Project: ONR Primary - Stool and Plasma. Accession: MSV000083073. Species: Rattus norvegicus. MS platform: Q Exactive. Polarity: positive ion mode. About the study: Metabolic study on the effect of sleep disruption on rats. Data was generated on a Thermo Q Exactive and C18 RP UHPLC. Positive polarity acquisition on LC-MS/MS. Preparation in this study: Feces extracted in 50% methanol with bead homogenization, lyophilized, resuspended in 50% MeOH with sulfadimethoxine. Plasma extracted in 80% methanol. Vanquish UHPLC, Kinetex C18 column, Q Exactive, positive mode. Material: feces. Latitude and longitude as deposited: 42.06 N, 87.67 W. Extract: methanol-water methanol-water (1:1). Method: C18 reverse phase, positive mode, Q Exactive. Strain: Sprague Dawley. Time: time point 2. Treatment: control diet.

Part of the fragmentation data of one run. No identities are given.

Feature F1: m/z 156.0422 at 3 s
(156.042, 100%) (132.979, 2%) (132.959, 3%) (131.984, 3%) (131.975, 24%) (130.063, 12%) (115.965, 4%) (113.964, 41%) (108.959, 3%) (102.108, 2%) (90.948, 11%) (74.097, 19%) (72.938, 31%) (59.089, 2%)

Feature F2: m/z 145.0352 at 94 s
(145.035, 6%) (122.020, 100%) (102.971, 3%) (97.008, 8%) (84.960, 12%)

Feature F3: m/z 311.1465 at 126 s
(311.147, 100%) (211.052, 75%) (101.060, 21%) (84.082, 19%) (55.055, 15%)

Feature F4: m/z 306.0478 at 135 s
(306.048, 100%) (291.025, 18%) (273.194, 3%) (263.041, 8%) (258.045, 13%) (246.170, 4%) (228.160, 4%)

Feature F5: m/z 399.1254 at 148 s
(399.128, 100%) (381.132, 15%) (356.124, 5%) (353.116, 8%) (299.161, 12%) (194.081, 20%) (166.086, 32%) (151.822, 5%) (148.076, 20%) (129.891, 5%) (116.071, 6%) (71.880, 4%) (50.981, 3%)

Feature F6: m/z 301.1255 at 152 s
(301.124, 100%) (285.124, 39%) (283.118, 35%) (269.084, 38%) (254.951, 38%) (173.096, 39%) (161.096, 31%) (159.092, 72%) (149.060, 80%) (137.096, 26%) (132.080, 41%) (116.070, 41%) (86.097, 46%) (84.081, 43%) (84.070, 27%) (72.082, 26%) (70.066, 69%) (58.909, 24%) (58.031, 29%)

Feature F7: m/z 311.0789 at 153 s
(311.079, 100%) (293.137, 4%) (259.852, 3%) (215.786, 3%) (211.077, 4%) (178.075, 3%) (81.070, 4%) (72.076, 3%)

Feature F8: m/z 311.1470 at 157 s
(311.146, 100%) (265.198, 5%) (152.058, 5%) (149.061, 5%) (107.086, 5%)

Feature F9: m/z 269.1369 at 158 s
(269.136, 100%) (231.907, 6%) (147.117, 6%) (143.086, 7%) (133.102, 6%) (81.071, 8%) (79.113, 4%) (70.066, 6%)

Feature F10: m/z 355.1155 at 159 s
(355.114, 100%) (314.269, 6%) (194.082, 7%) (188.194, 6%) (53.075, 4%)

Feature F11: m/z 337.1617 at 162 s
(337.162, 100%) (317.100, 8%) (305.745, 6%) (131.085, 5%) (98.960, 5%) (86.097, 6%) (84.082, 6%) (84.045, 5%) (51.058, 5%)

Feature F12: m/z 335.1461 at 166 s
(335.146, 100%) (307.973, 7%) (300.960, 6%) (285.123, 15%) (255.094, 7%) (86.097, 5%) (70.066, 7%)

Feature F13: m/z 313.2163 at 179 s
(313.214, 100%) (295.205, 20%) (267.175, 28%) (253.195, 22%) (251.181, 10%) (249.164, 22%) (225.164, 9%) (225.128, 10%) (211.148, 12%) (209.132, 11%) (185.132, 9%) (183.116, 10%) (161.097, 9%) (157.102, 16%) (155.086, 9%) (149.060, 51%) (147.117, 11%) (147.080, 9%) (145.101, 17%) (133.102, 13%) (131.086, 18%) (119.086, 21%) (109.102, 11%) (107.087, 13%) (105.070, 28%) (95.086, 19%) (81.071, 15%) (69.071, 9%)

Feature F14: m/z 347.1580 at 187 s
(347.157, 100%) (329.212, 1%) (329.143, 1%) (311.201, 2%) (301.181, 1%) (293.191, 1%) (283.170, 2%) (205.067, 2%) (204.063, 37%) (195.115, 1%) (175.111, 1%) (173.133, 1%) (173.097, 1%) (159.117, 2%) (157.101, 1%) (149.097, 1%) (148.074, 7%) (147.117, 1%) (145.101, 2%) (133.101, 1%) (131.086, 1%) (121.101, 1%) (119.086, 1%) (107.086, 1%) (105.070, 1%) (95.086, 2%) (93.070, 1%) (81.071, 1%)

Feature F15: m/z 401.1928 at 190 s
(401.192, 100%) (312.253, 4%) (259.173, 3%) (168.172, 3%) (147.173, 3%) (121.101, 4%) (101.950, 3%) (84.081, 3%) (72.081, 4%) (57.085, 2%)

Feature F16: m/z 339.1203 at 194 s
(339.120, 100%) (321.114, 3%) (276.195, 1%) (259.133, 3%) (259.024, 1%) (241.052, 1%) (186.104, 1%) (181.208, 1%) (133.101, 1%) (126.091, 1%) (109.100, 1%) (84.081, 2%) (81.070, 1%) (73.088, 1%)

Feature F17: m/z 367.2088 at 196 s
(367.211, 100%) (349.257, 8%) (349.201, 9%) (348.254, 14%) (335.317, 6%) (331.246, 8%) (330.243, 10%) (312.232, 12%) (303.196, 8%) (260.202, 5%) (242.077, 7%) (207.101, 5%) (180.103, 5%) (119.086, 5%) (112.147, 5%) (109.101, 5%) (107.086, 6%) (105.071, 8%) (95.050, 5%) (91.055, 10%) (82.066, 5%) (81.071, 7%) (70.066, 4%)

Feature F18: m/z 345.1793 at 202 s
(345.177, 62%) (328.170, 9%) (327.168, 100%) (299.162, 3%) (298.126, 2%) (281.156, 3%) (253.159, 2%) (235.149, 3%) (202.084, 6%) (190.084, 19%) (178.084, 7%) (175.076, 2%) (155.106, 2%) (133.101, 2%) (131.086, 3%) (119.086, 3%) (95.086, 3%) (81.071, 2%) (70.066, 3%)

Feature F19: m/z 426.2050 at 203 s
(396.689, 8%) (301.119, 10%) (271.706, 8%) (250.283, 7%) (224.066, 12%) (181.107, 8%) (180.102, 100%) (147.117, 7%) (67.055, 6%)

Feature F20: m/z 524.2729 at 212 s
(210.937, 6%) (181.104, 8%) (180.102, 46%) (140.068, 100%) (115.087, 12%) (70.066, 11%)

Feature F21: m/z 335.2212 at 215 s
(317.212, 59%) (299.201, 29%) (289.216, 49%) (277.180, 21%) (271.206, 58%) (271.169, 28%) (253.195, 53%) (243.212, 19%) (241.196, 41%) (231.174, 18%) (211.149, 19%) (210.112, 48%) (201.164, 21%) (197.133, 20%) (159.117, 22%) (147.117, 36%) (145.102, 28%) (133.102, 35%) (131.086, 23%) (121.102, 35%) (119.086, 39%) (111.081, 100%) (109.102, 44%) (107.086, 38%) (105.070, 33%) (95.086, 55%) (93.071, 28%) (81.071, 34%)

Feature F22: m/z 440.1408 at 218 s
(435.137, 9%) (417.126, 28%) (409.157, 5%) (399.113, 6%) (391.146, 14%) (376.176, 4%) (373.136, 17%) (371.172, 5%) (358.175, 2%) (354.168, 10%) (353.164, 100%) (336.155, 4%) (335.153, 26%) (317.144, 6%) (309.174, 7%) (299.137, 3%) (299.104, 2%) (291.163, 4%) (289.148, 4%) (210.840, 3%) (198.939, 2%) (103.958, 2%) (81.071, 2%) (67.055, 2%) (56.966, 5%)

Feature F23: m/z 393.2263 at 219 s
(393.224, 100%) (375.214, 10%) (206.116, 9%) (185.097, 8%) (161.132, 7%) (157.101, 6%) (145.101, 9%) (130.086, 9%) (121.101, 9%) (107.086, 10%) (105.071, 7%) (81.071, 9%)

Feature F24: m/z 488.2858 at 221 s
(488.287, 19%) (482.787, 3%) (456.732, 3%) (349.277, 3%) (345.146, 5%) (253.050, 3%) (235.293, 3%) (196.108, 100%) (184.108, 9%) (180.102, 4%) (178.098, 27%) (110.072, 8%) (93.070, 3%)

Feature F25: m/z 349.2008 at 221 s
(349.200, 100%) (331.190, 92%) (313.215, 14%) (313.180, 22%) (303.195, 20%) (295.205, 17%) (285.185, 62%) (267.175, 31%) (197.133, 13%) (185.133, 13%) (171.117, 16%) (163.112, 12%) (161.096, 14%) (159.117, 20%) (149.096, 12%) (147.117, 24%) (147.080, 19%) (145.101, 20%) (133.101, 16%) (131.085, 15%) (121.101, 15%) (119.086, 18%) (109.102, 15%) (107.086, 22%) (105.070, 15%) (95.086, 25%) (93.070, 13%) (81.071, 17%)

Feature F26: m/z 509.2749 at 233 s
(305.187, 5%) (293.186, 6%) (217.098, 9%) (181.105, 5%) (180.102, 100%) (168.102, 12%) (150.092, 2%) (144.081, 31%) (126.092, 3%) (108.081, 2%)

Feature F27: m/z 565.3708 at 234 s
(565.376, 100%) (560.465, 8%) (339.988, 9%) (193.768, 8%) (149.024, 7%) (123.062, 7%) (93.893, 8%) (63.053, 7%) (60.996, 7%) (51.050, 6%)

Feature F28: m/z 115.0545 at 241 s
(115.055, 100%) (108.959, 6%) (97.065, 4%) (92.949, 5%) (91.949, 3%) (90.948, 24%) (87.045, 2%) (74.938, 14%) (73.938, 7%) (73.065, 2%) (72.938, 61%) (72.028, 2%) (71.030, 4%) (70.066, 8%) (69.071, 6%) (57.936, 2%) (57.035, 2%) (56.966, 10%) (55.935, 14%)

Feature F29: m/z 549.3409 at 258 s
(549.341, 29%) (426.270, 2%) (425.267, 9%) (424.261, 6%) (301.187, 8%) (300.183, 100%) (299.176, 39%) (285.162, 2%) (227.155, 3%)

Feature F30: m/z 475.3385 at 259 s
(475.342, 100%) (462.739, 5%) (435.203, 12%) (348.910, 5%) (227.144, 5%) (159.117, 5%) (156.857, 6%) (121.102, 4%) (109.101, 4%) (95.086, 9%) (81.071, 5%)

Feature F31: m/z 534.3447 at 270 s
(534.347, 10%) (465.253, 6%) (364.785, 3%) (363.235, 14%) (362.233, 100%) (344.223, 20%) (326.212, 4%) (272.777, 3%) (155.886, 3%) (95.086, 2%) (93.028, 2%) (86.908, 2%) (66.027, 2%)

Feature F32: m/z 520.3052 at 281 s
(520.305, 100%) (512.837, 6%) (497.010, 5%) (426.895, 5%) (381.063, 5%) (347.973, 5%) (320.763, 4%) (177.870, 5%) (121.102, 5%) (107.086, 5%)

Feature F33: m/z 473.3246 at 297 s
(473.323, 100%) (432.279, 9%) (431.278, 8%) (316.270, 8%) (201.165, 7%) (172.121, 5%) (171.117, 6%) (163.147, 8%) (161.133, 8%) (159.117, 8%) (149.096, 11%) (147.118, 6%) (145.101, 7%) (135.117, 7%) (133.101, 7%) (121.101, 12%) (119.086, 7%) (109.102, 11%) (107.086, 13%) (95.086, 9%) (81.071, 14%) (52.991, 5%)

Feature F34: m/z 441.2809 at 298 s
(441.283, 100%) (423.325, 6%) (242.937, 3%) (212.754, 4%) (183.046, 4%) (173.133, 6%) (161.132, 4%) (159.117, 7%) (157.102, 6%) (149.133, 5%) (149.097, 8%) (147.117, 6%) (146.107, 3%) (145.102, 7%) (135.117, 7%) (133.102, 5%) (131.086, 4%) (123.118, 4%) (121.102, 6%) (119.086, 4%) (109.102, 11%) (107.086, 10%) (105.071, 4%) (95.087, 11%) (93.071, 6%) (83.087, 4%) (81.071, 9%) (69.071, 4%)

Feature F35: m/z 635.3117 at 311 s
(510.228, 14%) (463.324, 5%) (462.322, 10%) (456.218, 13%) (444.306, 5%) (444.185, 3%) (385.146, 7%) (372.162, 4%) (368.159, 6%) (367.154, 47%) (350.146, 8%) (349.144, 100%) (343.135, 5%) (331.135, 15%) (330.309, 4%) (291.306, 4%) (242.070, 10%) (224.059, 21%) (202.084, 4%) (140.990, 3%) (140.068, 10%) (119.878, 3%) (67.055, 3%) (66.005, 3%) (54.018, 2%)

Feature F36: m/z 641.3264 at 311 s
(533.687, 2%) (349.151, 9%) (338.152, 4%) (337.150, 61%) (315.169, 20%) (225.070, 3%) (224.066, 100%) (212.066, 35%) (202.084, 3%)

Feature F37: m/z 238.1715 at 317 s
(238.172, 55%) (225.129, 4%) (224.153, 10%) (224.125, 27%) (223.148, 100%) (215.119, 21%) (206.114, 25%) (183.119, 2%) (181.102, 4%) (181.087, 2%) (175.149, 2%) (161.072, 2%) (155.086, 3%) (135.116, 2%) (119.086, 2%) (109.102, 3%) (107.086, 3%) (95.086, 3%) (93.071, 3%) (81.071, 4%) (69.071, 3%) (67.055, 2%) (56.966, 14%)

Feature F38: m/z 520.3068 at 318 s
(520.307, 100%) (407.098, 5%) (228.112, 5%) (198.998, 4%) (168.102, 6%) (134.824, 4%) (112.016, 5%)

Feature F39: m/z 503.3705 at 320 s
(313.858, 62%) (160.990, 62%) (121.101, 100%) (109.102, 66%) (95.086, 60%) (94.015, 51%) (71.087, 51%)

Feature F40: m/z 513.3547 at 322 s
(513.360, 100%) (467.272, 8%) (449.260, 9%) (431.247, 16%) (413.241, 9%) (361.237, 7%) (345.242, 8%) (329.247, 8%) (289.181, 3%) (216.020, 3%) (208.938, 3%) (207.100, 4%) (98.870, 3%) (95.086, 4%) (68.946, 3%)

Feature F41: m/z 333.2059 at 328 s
(333.204, 94%) (315.196, 48%) (297.184, 35%) (288.203, 8%) (287.201, 100%) (269.190, 55%) (241.195, 20%) (213.164, 14%) (211.148, 14%) (193.123, 9%) (191.107, 11%) (179.107, 9%) (173.133, 12%) (159.117, 14%) (153.091, 12%) (149.133, 44%) (147.117, 21%) (147.081, 14%) (135.117, 19%) (135.080, 11%) (133.101, 14%) (119.086, 9%) (109.102, 18%) (107.086, 23%) (105.070, 9%) (95.086, 13%) (93.070, 15%) (81.071, 17%)

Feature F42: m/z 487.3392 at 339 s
(487.344, 100%) (219.136, 6%) (161.133, 6%) (138.984, 5%) (133.102, 6%) (121.102, 5%) (119.085, 6%) (109.102, 6%) (107.086, 5%) (70.007, 5%) (56.064, 4%)

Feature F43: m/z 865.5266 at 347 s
(745.686, 4%) (473.312, 7%) (473.241, 31%) (437.264, 16%) (82.946, 16%) (80.949, 100%) (67.960, 3%)

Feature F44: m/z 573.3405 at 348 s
(573.341, 9%) (345.710, 3%) (328.173, 4%) (327.168, 30%) (316.171, 4%) (315.168, 56%) (281.162, 7%) (252.074, 3%) (203.088, 5%) (202.084, 100%) (179.051, 3%) (148.074, 19%) (146.058, 20%)

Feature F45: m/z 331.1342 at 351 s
(331.134, 100%) (313.180, 8%) (285.184, 12%) (279.050, 6%) (267.174, 10%) (253.196, 6%) (239.181, 7%) (203.107, 9%) (202.122, 7%) (197.134, 6%) (133.102, 8%) (131.086, 6%) (121.102, 8%) (109.102, 9%) (82.075, 5%) (81.070, 8%) (75.023, 5%)

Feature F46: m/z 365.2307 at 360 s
(365.230, 100%) (253.194, 6%) (194.041, 4%) (143.085, 5%) (107.086, 5%) (67.902, 4%) (63.981, 4%) (59.989, 3%)

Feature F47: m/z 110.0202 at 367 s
(105.004, 4%) (97.010, 8%) (96.010, 19%) (90.948, 4%) (88.005, 9%) (87.005, 100%) (86.007, 4%) (81.071, 11%) (79.055, 2%) (77.999, 3%) (72.938, 5%) (68.944, 5%) (67.936, 2%) (67.055, 38%) (55.055, 3%)

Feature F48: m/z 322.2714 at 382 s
(322.272, 100%) (223.829, 7%) (191.931, 7%) (121.102, 7%) (109.102, 6%) (83.087, 7%) (57.020, 5%)

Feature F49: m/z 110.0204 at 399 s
(97.010, 10%) (96.010, 15%) (90.948, 4%) (88.005, 14%) (87.005, 100%) (86.007, 4%) (81.071, 8%) (77.999, 4%) (72.938, 5%) (70.066, 2%) (69.071, 3%) (69.046, 3%) (68.943, 3%) (67.936, 3%) (67.055, 23%) (55.055, 4%)

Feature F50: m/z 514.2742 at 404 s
(495.347, 5%) (430.305, 5%) (429.300, 22%) (257.198, 4%) (241.781, 4%) (107.967, 100%) (67.934, 3%)

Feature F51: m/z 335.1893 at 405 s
(335.188, 100%) (165.815, 15%) (97.879, 13%) (56.966, 14%)
